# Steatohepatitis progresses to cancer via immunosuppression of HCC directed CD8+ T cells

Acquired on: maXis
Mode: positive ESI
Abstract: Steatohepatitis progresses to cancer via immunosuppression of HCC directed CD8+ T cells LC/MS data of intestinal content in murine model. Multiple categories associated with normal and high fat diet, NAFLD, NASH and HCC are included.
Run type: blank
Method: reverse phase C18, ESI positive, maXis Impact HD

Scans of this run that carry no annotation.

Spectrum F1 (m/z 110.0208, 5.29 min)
	78.003=138
	86.006=216
	87.005=819
	88.024=241
	95.013=276
	96.012=1000
	98.014=293
	99.014=474
	100.037=129

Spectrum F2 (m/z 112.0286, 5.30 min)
	86.975=65
	88.027=171
	88.956=79
	93.022=103
	95.060=72
	98.005=72
	98.020=79
	99.020=151
	100.014=77
	112.029=1000

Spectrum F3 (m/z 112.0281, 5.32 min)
	75.010=77
	79.017=77
	84.017=141
	88.026=118
	93.020=319
	97.008=77
	97.035=82
	106.030=137
	107.012=164
	112.029=1000

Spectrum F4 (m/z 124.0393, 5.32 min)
	112.026=32
	124.039=1000

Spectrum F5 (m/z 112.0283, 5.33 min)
	79.010=65
	84.014=67
	90.948=62
	93.019=212
	99.007=72
	99.021=310
	112.028=1000

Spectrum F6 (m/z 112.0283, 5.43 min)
	79.014=73
	88.019=75
	90.017=168
	93.021=338
	94.021=68
	99.020=82
	99.991=75
	103.023=115
	109.021=82
	112.029=1000

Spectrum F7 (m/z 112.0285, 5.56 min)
	88.005=103
	90.017=153
	93.020=340
	97.029=162
	99.022=67
	100.011=116
	100.033=71
	101.011=80
	102.037=88
	112.029=1000

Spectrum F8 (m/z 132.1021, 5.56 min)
	86.098=616
	112.030=155
	113.963=69
	132.099=1000

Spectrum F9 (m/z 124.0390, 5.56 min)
	118.036=33
	124.039=1000

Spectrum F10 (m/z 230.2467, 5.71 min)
	111.120=80
	131.004=129
	161.031=64
	162.009=77
	173.012=88
	192.087=64
	205.024=80
	205.994=72
	217.160=75
	230.247=1000

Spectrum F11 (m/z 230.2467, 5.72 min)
	131.006=107
	149.009=107
	169.819=161
	191.012=125
	198.039=205
	200.971=89
	201.972=143
	209.035=98
	212.133=125
	230.246=1000

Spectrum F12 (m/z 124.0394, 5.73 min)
	84.960=47
	124.039=1000

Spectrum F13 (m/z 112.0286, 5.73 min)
	75.013=114
	88.004=64
	93.020=157
	98.008=81
	98.020=71
	102.023=90
	106.014=119
	107.012=69
	108.957=64
	112.029=1000

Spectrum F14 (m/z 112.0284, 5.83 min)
	84.015=93
	88.021=35
	93.020=388
	97.012=138
	97.027=133
	97.973=82
	100.088=112
	106.016=152
	112.029=1000

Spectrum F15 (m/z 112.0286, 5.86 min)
	76.009=59
	84.015=133
	88.025=78
	89.003=83
	93.021=272
	97.017=74
	100.018=61
	106.012=70
	107.017=72
	112.029=1000

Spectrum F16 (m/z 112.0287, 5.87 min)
	79.004=112
	90.018=125
	93.020=217
	98.008=122
	99.021=176
	100.018=119
	106.032=125
	109.019=105
	109.034=193
	112.029=1000

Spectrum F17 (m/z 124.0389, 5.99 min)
	113.962=87
	124.039=1000

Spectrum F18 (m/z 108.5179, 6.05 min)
	77.999=236
	86.006=450
	87.005=1000
	99.014=257
	105.031=179

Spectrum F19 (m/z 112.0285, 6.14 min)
	79.021=134
	84.015=121
	88.005=130
	90.014=194
	90.100=150
	93.024=186
	97.027=93
	98.019=296
	99.020=101
	112.029=1000

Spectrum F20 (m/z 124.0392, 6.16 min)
	90.936=25
	124.039=1000

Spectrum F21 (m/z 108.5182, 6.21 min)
	77.999=239
	87.006=1000
	96.000=500
	99.949=457
	100.101=435

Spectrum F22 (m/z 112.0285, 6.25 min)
	79.019=72
	88.006=86
	89.003=182
	93.022=177
	97.010=319
	98.017=89
	99.018=239
	100.947=118
	107.025=75
	112.027=1000

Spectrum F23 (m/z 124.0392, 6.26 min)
	90.947=29
	124.039=1000

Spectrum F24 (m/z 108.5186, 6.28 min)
	86.008=816
	87.005=790
	96.011=605
	99.921=290
	105.031=1000

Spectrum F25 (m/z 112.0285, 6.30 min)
	75.010=87
	88.006=290
	88.023=61
	88.954=59
	90.018=79
	93.022=124
	95.085=70
	98.008=129
	106.031=85
	112.028=1000

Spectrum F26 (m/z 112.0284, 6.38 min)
	89.008=119
	90.016=135
	93.021=401
	98.010=112
	99.005=106
	99.021=301
	100.011=215
	106.017=173
	109.023=125
	112.029=1000

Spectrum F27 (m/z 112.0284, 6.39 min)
	93.022=107
	97.010=85
	98.018=204
	99.020=79
	100.016=189
	102.027=104
	110.021=85
	112.027=1000

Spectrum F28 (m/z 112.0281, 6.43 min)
	88.003=148
	88.952=160
	90.017=118
	93.022=209
	97.011=270
	97.031=114
	106.018=125
	107.999=125
	109.023=129
	112.028=1000

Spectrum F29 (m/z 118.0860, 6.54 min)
	117.028=76
	117.961=76
	118.085=1000

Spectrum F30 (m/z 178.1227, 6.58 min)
	89.057=78
	104.986=104
	114.977=89
	126.977=74
	149.014=361
	155.029=78
	157.037=145
	159.944=82
	167.026=108
	178.120=1000

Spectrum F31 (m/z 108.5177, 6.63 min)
	78.000=406
	87.005=1000
	87.040=257
	96.012=324
	98.016=500
	105.031=392

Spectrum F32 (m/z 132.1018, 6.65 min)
	86.099=654
	87.025=93
	87.101=206
	93.017=128
	112.030=117
	113.966=319
	132.104=1000

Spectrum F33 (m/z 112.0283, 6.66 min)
	79.019=178
	88.004=239
	93.022=139
	97.011=386
	98.009=189
	99.023=270
	100.012=143
	106.015=355
	110.028=127
	112.030=1000

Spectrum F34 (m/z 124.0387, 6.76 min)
	123.055=292
	123.088=55
	124.041=1000
	124.086=283

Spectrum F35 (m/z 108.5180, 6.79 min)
	86.999=110
	89.508=125
	96.539=114
	97.515=129
	98.513=1000
	104.523=99
	105.016=99
	106.521=235

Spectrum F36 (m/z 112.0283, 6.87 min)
	84.015=138
	93.020=257
	97.011=303
	97.028=200
	98.008=232
	99.022=111
	103.025=105
	106.024=116
	109.018=141
	112.028=1000

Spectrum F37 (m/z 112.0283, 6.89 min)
	75.012=148
	84.016=210
	88.005=395
	97.009=619
	100.014=395
	102.030=141
	106.015=241
	107.012=241
	110.015=192
	112.029=1000

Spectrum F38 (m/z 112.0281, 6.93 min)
	88.006=275
	89.994=95
	93.020=127
	97.011=225
	98.021=115
	99.857=124
	100.010=127
	103.017=80
	106.016=145
	112.028=1000

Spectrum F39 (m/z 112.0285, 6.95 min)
	88.005=125
	89.007=164
	93.021=111
	97.010=289
	98.003=245
	99.021=153
	106.017=174
	109.021=169
	110.029=102
	112.029=1000

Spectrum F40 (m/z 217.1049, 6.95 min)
	90.979=94
	125.036=105
	159.007=143
	167.019=91
	177.001=91
	194.995=80
	195.014=105
	196.032=77
	196.053=91
	217.103=1000

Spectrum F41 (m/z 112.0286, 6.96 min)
	75.013=397
	84.016=201
	88.005=359
	93.021=484
	97.011=457
	98.015=245
	99.019=223
	100.015=223
	109.018=217
	112.031=1000

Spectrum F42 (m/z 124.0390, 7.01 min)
	121.031=56
	124.039=1000

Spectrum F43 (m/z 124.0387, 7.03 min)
	123.056=286
	124.039=1000
	124.066=50
	124.086=273

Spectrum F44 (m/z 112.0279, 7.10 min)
	84.015=328
	88.006=378
	89.002=267
	93.021=567
	97.010=1000
	100.014=556
	103.010=306
	107.013=283
	109.021=600
	112.027=678

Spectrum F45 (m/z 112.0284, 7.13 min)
	88.005=230
	88.021=139
	93.022=291
	97.010=518
	97.028=152
	98.008=217
	99.021=191
	100.944=113
	102.030=159
	112.029=1000

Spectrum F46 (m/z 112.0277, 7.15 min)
	88.006=115
	93.022=326
	97.009=624
	100.014=369
	103.027=140
	106.016=122
	107.010=118
	108.997=125
	109.019=111
	112.028=1000

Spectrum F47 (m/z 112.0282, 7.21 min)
	84.014=79
	89.012=131
	97.011=1000
	98.008=378
	99.018=118
	100.017=328
	106.015=381
	107.996=92
	109.020=312
	112.028=845

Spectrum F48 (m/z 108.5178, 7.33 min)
	86.006=854
	87.007=792
	96.006=729
	104.037=521
	105.031=1000

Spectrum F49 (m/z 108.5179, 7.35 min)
	87.003=1000
	95.012=214
	96.013=365
	98.015=201

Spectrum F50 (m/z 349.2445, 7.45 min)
	150.040=795
	170.872=846
	200.915=1000
	211.040=872
	223.056=923
	249.063=718
	261.911=770
	273.086=821
	276.941=949
	339.665=898

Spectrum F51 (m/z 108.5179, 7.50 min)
	86.008=402
	87.005=1000
	96.010=402
	105.030=414

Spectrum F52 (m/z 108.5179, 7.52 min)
	82.015=89
	87.004=199
	87.507=117
	95.526=156
	96.545=43
	98.514=1000
	99.514=153
	104.526=103
	106.527=96
	108.516=117

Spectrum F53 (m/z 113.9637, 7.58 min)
	90.946=196
	94.007=118
	99.004=118
	103.011=103
	104.011=81
	113.963=1000

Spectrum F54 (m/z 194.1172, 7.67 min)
	111.092=114
	116.964=101
	126.028=88
	131.002=189
	135.047=365
	151.939=94
	162.010=107
	172.988=107
	190.978=91
	194.114=1000

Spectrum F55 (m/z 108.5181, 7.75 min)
	87.006=79
	95.013=89
	97.514=109
	98.004=89
	98.513=1000
	106.524=126
	108.519=96

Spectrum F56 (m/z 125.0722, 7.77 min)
	84.941=443
	84.961=911
	115.966=469
	116.970=203
	125.072=1000

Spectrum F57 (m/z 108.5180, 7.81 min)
	87.006=1000
	93.015=219
	96.010=521
	105.031=260

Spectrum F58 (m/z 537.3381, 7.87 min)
	127.041=76
	210.007=74
	337.184=76
	354.064=69
	364.870=94
	386.914=71
	413.917=85
	437.988=69
	503.413=100
	537.342=1000

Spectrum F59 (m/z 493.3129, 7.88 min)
	259.157=96
	274.919=103
	302.960=90
	302.985=151
	317.024=103
	323.925=93
	401.192=90
	447.074=132
	467.980=90
	493.311=1000

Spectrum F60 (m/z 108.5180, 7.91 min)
	87.004=173
	87.137=81
	88.380=109
	96.515=70
	97.515=145
	98.014=84
	98.488=95
	98.513=1000
	99.743=36
	104.528=81

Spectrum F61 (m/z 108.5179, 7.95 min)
	85.008=226
	86.010=176
	87.003=1000
	99.013=189
	105.031=258

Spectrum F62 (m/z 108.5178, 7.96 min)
	78.001=641
	86.009=1000
	86.981=846
	87.008=949
	96.007=872
	97.011=590
	104.017=1000

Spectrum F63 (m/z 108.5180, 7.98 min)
	77.503=97
	84.013=87
	87.007=458
	89.506=106
	95.671=131
	96.516=118
	97.515=87
	98.513=1000
	98.671=90

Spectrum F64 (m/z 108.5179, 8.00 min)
	87.005=1000
	89.010=151
	96.013=382
	98.014=151
	105.010=161

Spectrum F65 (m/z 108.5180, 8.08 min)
	77.940=412
	78.044=309
	78.056=191
	78.076=323
	86.006=177
	87.003=794
	96.013=1000
	106.017=412

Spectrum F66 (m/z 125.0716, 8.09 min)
	84.960=1000
	94.900=539
	115.964=250
	116.971=500
	118.961=423
	125.074=557

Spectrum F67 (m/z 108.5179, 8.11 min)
	77.999=390
	85.016=317
	86.942=427
	87.006=1000
	95.011=317
	96.010=378
	99.949=244
	106.014=366

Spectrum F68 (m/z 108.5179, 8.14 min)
	87.005=1000
	90.951=235
	93.022=376
	96.010=247
	97.998=271

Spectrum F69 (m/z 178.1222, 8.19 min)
	98.980=215
	118.968=59
	119.049=639
	148.951=91
	149.011=105
	153.937=105
	155.027=87
	167.027=91
	168.027=78
	178.119=1000

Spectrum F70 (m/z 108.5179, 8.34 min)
	87.005=1000
	96.009=350
	97.012=249
	99.041=186

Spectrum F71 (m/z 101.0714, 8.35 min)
	79.018=133
	89.004=319
	97.009=146
	98.009=119
	98.021=119
	101.073=1000

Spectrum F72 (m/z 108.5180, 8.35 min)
	77.999=299
	87.003=1000
	96.013=561
	98.016=187
	99.944=243

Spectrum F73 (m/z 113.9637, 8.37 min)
	90.948=106
	100.022=225
	110.019=119
	111.017=128
	112.024=64
	113.965=1000

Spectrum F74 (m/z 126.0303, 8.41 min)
	84.961=982
	93.026=340
	102.972=156
	104.022=303
	115.980=321
	116.973=1000
	118.967=275
	124.034=294

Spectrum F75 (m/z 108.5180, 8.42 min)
	79.000=265
	86.889=142
	87.005=1000
	95.010=381
	96.010=265
	98.012=336
	99.945=124
	105.016=336

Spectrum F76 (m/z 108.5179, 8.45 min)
	87.005=791
	88.485=42
	94.022=96
	96.013=135
	97.515=125
	98.512=1000
	98.624=32
	98.641=45
	99.511=98

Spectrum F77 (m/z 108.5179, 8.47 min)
	86.027=162
	86.045=189
	87.004=1000
	89.903=105
	95.014=110
	96.009=132
	98.014=88
	105.014=460

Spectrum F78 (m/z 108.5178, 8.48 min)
	77.000=118
	78.002=163
	86.012=127
	87.004=1000
	99.013=149

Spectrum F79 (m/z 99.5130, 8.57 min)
	79.019=175
	87.005=358
	88.005=302
	88.026=151
	89.005=151
	90.939=123
	96.007=123
	97.009=1000
	98.005=132

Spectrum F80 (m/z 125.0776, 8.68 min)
	75.072=232
	83.060=437
	84.960=143
	115.967=205
	117.957=321
	122.023=179
	125.077=1000

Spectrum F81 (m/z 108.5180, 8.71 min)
	82.999=187
	87.004=1000
	90.948=155
	91.952=123
	96.007=232
	98.017=368
	99.014=174
	105.013=387

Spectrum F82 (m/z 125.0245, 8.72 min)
	84.957=149
	93.020=324
	101.018=189
	107.032=297
	115.028=541
	115.965=1000
	116.974=514

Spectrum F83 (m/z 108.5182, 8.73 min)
	78.000=775
	94.903=900
	95.015=1000
	96.011=675
	97.015=575

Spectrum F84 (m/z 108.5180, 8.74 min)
	79.013=133
	87.004=1000
	96.011=355

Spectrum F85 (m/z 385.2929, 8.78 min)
	86.062=72
	109.068=65
	124.997=104
	229.128=83
	249.017=81
	255.958=63
	295.880=108
	324.200=74
	339.066=72
	385.291=1000

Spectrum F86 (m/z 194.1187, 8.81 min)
	120.080=364
	131.002=293
	135.023=252
	135.045=1000
	136.048=232
	148.995=212
	154.968=192
	166.982=192
	168.084=222
	171.987=262

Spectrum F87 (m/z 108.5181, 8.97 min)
	77.999=188
	86.010=264
	87.004=1000
	96.011=868
	98.017=549

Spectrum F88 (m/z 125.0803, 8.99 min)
	84.960=1000
	85.942=381
	97.078=643
	107.061=405
	112.934=428

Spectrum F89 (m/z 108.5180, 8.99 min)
	77.001=125
	85.977=87
	86.009=116
	87.004=1000
	95.010=145
	96.010=349

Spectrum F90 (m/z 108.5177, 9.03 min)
	77.001=291
	85.946=304
	87.007=342
	96.011=1000

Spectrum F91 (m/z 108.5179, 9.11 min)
	87.004=1000
	90.947=197
	95.014=107
	98.016=229
	102.940=139
	104.041=271

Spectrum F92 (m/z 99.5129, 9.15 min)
	79.005=321
	87.005=146
	88.006=352
	88.024=218
	88.043=170
	96.010=333
	97.009=1000
	97.099=97
	97.123=115

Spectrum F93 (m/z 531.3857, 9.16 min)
	115.036=47
	149.069=45
	197.949=47
	326.873=55
	329.201=52
	405.091=62
	439.143=49
	482.309=73
	529.138=57
	531.387=1000

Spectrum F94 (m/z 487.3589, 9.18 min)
	129.091=51
	247.749=55
	296.906=43
	320.090=49
	341.416=48
	362.814=45
	387.259=42
	461.716=83
	465.145=49
	487.357=1000

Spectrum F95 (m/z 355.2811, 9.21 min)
	149.134=103
	150.974=91
	173.075=97
	219.126=73
	264.130=82
	322.868=76
	331.307=173
	334.831=76
	334.991=100
	355.282=1000

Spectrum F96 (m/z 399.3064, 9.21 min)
	125.032=106
	189.071=75
	283.164=78
	298.155=68
	298.231=78
	306.289=78
	332.955=146
	339.227=70
	389.747=95
	399.312=1000

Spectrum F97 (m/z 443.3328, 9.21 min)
	163.148=79
	178.893=101
	227.041=76
	261.915=108
	297.069=108
	317.177=89
	339.212=76
	374.873=104
	390.847=101
	443.332=1000

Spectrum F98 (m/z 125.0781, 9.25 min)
	84.046=146
	84.083=121
	84.964=408
	115.029=204
	115.966=414
	116.971=236
	125.076=1000

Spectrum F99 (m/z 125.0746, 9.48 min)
	84.043=200
	84.964=378
	86.061=278
	96.049=355
	101.948=156
	102.971=400
	115.965=378
	116.970=1000
	117.962=256

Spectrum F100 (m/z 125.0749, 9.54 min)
	74.936=298
	84.062=537
	84.959=582
	102.969=403
	115.965=254
	116.972=1000
	119.001=358

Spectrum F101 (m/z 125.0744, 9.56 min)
	102.949=514
	107.060=1000
	115.964=971
	120.982=486

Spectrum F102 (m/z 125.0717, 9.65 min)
	84.962=168
	108.038=224
	115.964=1000
	116.975=701
	117.957=206

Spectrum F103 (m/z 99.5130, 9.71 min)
	78.001=215
	82.017=99
	88.006=608
	88.023=182
	96.010=254
	97.010=1000

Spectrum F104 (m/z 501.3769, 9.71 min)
	96.089=49
	98.075=49
	190.922=42
	299.219=51
	301.093=55
	369.242=43
	418.943=43
	442.677=43
	450.987=54
	501.370=1000

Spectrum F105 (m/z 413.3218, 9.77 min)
	188.013=85
	188.959=120
	228.842=132
	264.919=94
	278.932=104
	339.220=170
	371.269=138
	381.724=107
	395.989=88
	413.321=1000

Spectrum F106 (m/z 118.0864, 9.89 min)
	76.934=153
	118.088=1000

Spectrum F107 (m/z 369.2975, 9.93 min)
	86.097=100
	90.977=79
	184.887=114
	204.912=83
	222.116=97
	262.151=103
	276.939=141
	284.143=86
	325.668=117
	369.296=1000

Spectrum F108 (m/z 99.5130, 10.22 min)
	79.004=139
	88.004=398
	88.941=156
	97.011=1000

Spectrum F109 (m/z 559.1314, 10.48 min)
	200.130=57
	208.030=39
	225.042=91
	225.067=84
	268.994=40
	300.060=43
	372.097=70
	373.101=137
	374.105=51
	559.131=1000

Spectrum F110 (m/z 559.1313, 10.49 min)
	223.065=61
	224.062=42
	285.010=21
	299.069=24
	357.065=41
	358.073=22
	371.097=25
	372.097=43
	373.101=103
	559.132=1000

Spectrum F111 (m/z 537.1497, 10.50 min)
	207.026=193
	223.061=448
	225.043=373
	266.995=261
	299.064=242
	355.069=261
	356.073=212
	371.053=190
	371.097=1000
	372.103=212

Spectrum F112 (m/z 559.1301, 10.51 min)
	223.063=82
	225.057=33
	286.011=45
	301.057=36
	356.070=40
	357.068=37
	371.098=65
	372.103=45
	373.100=221
	559.130=1000

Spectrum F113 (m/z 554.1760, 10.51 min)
	223.064=526
	225.040=310
	266.999=228
	281.053=172
	299.065=386
	300.061=205
	355.065=476
	356.074=147
	371.100=1000
	372.099=221

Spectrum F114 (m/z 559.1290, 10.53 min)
	175.043=76
	184.889=76
	225.063=116
	357.061=105
	372.094=100
	373.097=86
	419.762=127
	470.841=89
	537.964=89
	559.137=1000

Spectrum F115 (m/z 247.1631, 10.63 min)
	115.082=141
	122.100=120
	124.087=1000
	125.093=112
	193.122=132
	205.043=182
	205.881=107
	221.143=124
	221.897=128
	235.903=145

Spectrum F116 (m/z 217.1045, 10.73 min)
	80.951=123
	86.097=107
	113.022=98
	133.918=86
	135.923=176
	151.941=246
	153.940=90
	174.959=82
	176.955=131
	217.106=1000

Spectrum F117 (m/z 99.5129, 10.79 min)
	88.006=854
	89.004=236
	96.010=255
	97.011=1000

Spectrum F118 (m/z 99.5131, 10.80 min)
	77.999=290
	82.066=214
	85.091=145
	88.004=626
	88.860=160
	97.012=1000
	98.011=137
